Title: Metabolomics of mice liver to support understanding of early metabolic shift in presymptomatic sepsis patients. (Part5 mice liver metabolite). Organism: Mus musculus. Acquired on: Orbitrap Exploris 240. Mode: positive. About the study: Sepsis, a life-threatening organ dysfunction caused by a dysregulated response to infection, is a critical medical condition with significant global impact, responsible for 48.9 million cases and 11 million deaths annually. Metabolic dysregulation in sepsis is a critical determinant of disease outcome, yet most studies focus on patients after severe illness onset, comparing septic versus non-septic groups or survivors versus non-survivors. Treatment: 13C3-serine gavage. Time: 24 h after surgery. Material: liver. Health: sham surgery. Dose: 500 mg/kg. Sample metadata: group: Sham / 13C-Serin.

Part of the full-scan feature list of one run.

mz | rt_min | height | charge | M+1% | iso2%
672.399 | 7.09 | 1.0e6 | - | - | -
672.598 | 7.09 | 8.5e5 | - | - | -
870.468 | 7.09 | 7.7e5 | - | - | -
489.315 | 7.09 | 7.5e5 | 2 | 61 | -
823.687 | 7.09 | 7.3e5 | 2 | 75 | -
770.610 | 7.09 | 6.6e5 | - | - | -
769.242 | 7.09 | 5.6e5 | - | - | -
847.670 | 7.09 | 5.4e5 | - | - | -
770.791 | 7.09 | 5.3e5 | - | - | -
769.153 | 7.09 | 5.3e5 | - | - | -
845.963 | 7.09 | 5.1e5 | - | - | -
846.166 | 7.09 | 4.7e5 | - | - | -
655.065 | 7.09 | 4.1e5 | 3 | 61 | -
661.395 | 7.09 | 3.6e5 | - | - | -
723.399 | 7.09 | 3.5e5 | - | - | -
771.068 | 7.09 | 3.5e5 | - | - | -
845.869 | 7.09 | 3.3e5 | 2 | 121 | -
706.308 | 7.09 | 3.3e5 | - | - | -
813.446 | 7.09 | 2.7e5 | - | - | -
723.151 | 7.09 | 2.7e5 | - | - | -
722.900 | 7.09 | 2.3e5 | - | - | -
125.096 | 7.09 | 1.7e5 | - | - | -
870.267 | 7.10 | 9.4e5 | - | - | -
870.067 | 7.10 | 8.5e5 | - | - | -
770.516 | 7.10 | 7.3e5 | - | - | -
350.153 | 7.10 | 7.1e5 | - | - | -
825.990 | 7.10 | 6.1e5 | - | - | -
88.022 | 7.10 | 6.0e5 | - | - | -
847.568 | 7.10 | 6.0e5 | - | - | -
770.700 | 7.10 | 5.9e5 | - | - | -
823.433 | 7.10 | 5.7e5 | 2 | 112 | -
86.096 | 7.10 | 5.5e5 | - | - | -
621.060 | 7.10 | 5.5e5 | 3 | 85 | -
847.467 | 7.10 | 5.3e5 | - | - | -
725.389 | 7.10 | 5.3e5 | - | - | -
769.428 | 7.10 | 5.0e5 | - | - | -
870.868 | 7.10 | 4.8e5 | - | - | -
661.194 | 7.10 | 4.8e5 | - | - | -
826.242 | 7.10 | 4.8e5 | - | - | -
846.067 | 7.10 | 4.6e5 | - | - | -
706.559 | 7.10 | 4.6e5 | - | - | -
660.993 | 7.10 | 4.3e5 | - | - | -
825.214 | 7.10 | 3.8e5 | - | - | -
770.336 | 7.10 | 3.2e5 | - | - | -
769.606 | 7.10 | 2.8e5 | - | - | -
698.413 | 7.10 | 2.4e5 | - | - | -
706.726 | 7.10 | 2.2e5 | - | - | -
856.455 | 7.10 | 2.0e5 | - | - | -
566.299 | 7.11 | 8.7e5 | - | - | -
473.280 | 7.11 | 8.0e5 | - | - | -
511.328 | 7.11 | 7.4e5 | - | - | -
736.769 | 7.11 | 5.0e5 | - | - | -
663.382 | 7.11 | 3.8e5 | - | - | -
245.138 | 7.11 | 3.6e5 | - | - | -
163.977 | 7.11 | 3.1e5 | - | - | -
719.054 | 7.11 | 2.1e5 | 3 | 124 | -
782.409 | 7.11 | 1.6e5 | - | - | -
729.601 | 7.12 | 1.4e6 | - | - | -
615.224 | 7.12 | 1.2e6 | - | - | -
753.412 | 7.12 | 1.1e6 | 2 | 98 | -
758.108 | 7.12 | 1.0e6 | 3 | 122 | -
719.762 | 7.12 | 9.9e5 | - | - | -
533.341 | 7.12 | 7.9e5 | - | - | -
615.653 | 7.12 | 7.6e5 | - | - | -
698.908 | 7.12 | 7.3e5 | 2 | 90 | -
517.396 | 7.12 | 6.8e5 | - | - | -
729.934 | 7.12 | 6.6e5 | - | - | -
617.226 | 7.12 | 6.5e5 | - | - | -
863.716 | 7.12 | 6.0e5 | - | - | -
909.929 | 7.12 | 5.8e5 | - | - | -
69.045 | 7.12 | 5.4e5 | - | - | -
838.442 | 7.12 | 5.0e5 | - | - | -
864.113 | 7.12 | 5.0e5 | - | - | -
731.936 | 7.12 | 4.6e5 | - | - | -
875.320 | 7.12 | 4.5e5 | - | - | -
731.770 | 7.12 | 4.0e5 | 3 | 122 | -
490.266 | 7.12 | 3.8e5 | - | - | -
757.942 | 7.12 | 3.8e5 | - | - | -
910.127 | 7.12 | 3.3e5 | - | - | -
410.211 | 7.12 | 3.2e5 | - | - | -
466.274 | 7.12 | 2.9e5 | - | - | -
297.158 | 7.12 | 2.3e5 | - | - | -
90.977 | 7.12 | 1.7e5 | - | - | -
719.929 | 7.14 | 1.7e6 | 3 | 116 | -
615.367 | 7.14 | 1.5e6 | - | - | -
717.426 | 7.14 | 1.5e6 | - | - | -
720.431 | 7.14 | 1.5e6 | - | - | -
593.329 | 7.14 | 1.4e6 | - | - | -
758.275 | 7.14 | 1.2e6 | - | - | -
821.459 | 7.14 | 1.2e6 | 2 | 60 | -
821.709 | 7.14 | 1.2e6 | - | - | -
615.511 | 7.14 | 1.0e6 | - | - | -
861.513 | 7.14 | 8.9e5 | - | - | -
617.369 | 7.14 | 8.7e5 | - | - | -
617.513 | 7.14 | 8.0e5 | - | - | -
219.138 | 7.14 | 7.3e5 | - | - | -
860.711 | 7.14 | 7.0e5 | 1 | 87 | -
863.914 | 7.14 | 6.5e5 | - | - | -
909.727 | 7.14 | 5.9e5 | - | - | -
821.207 | 7.14 | 5.2e5 | - | - | -
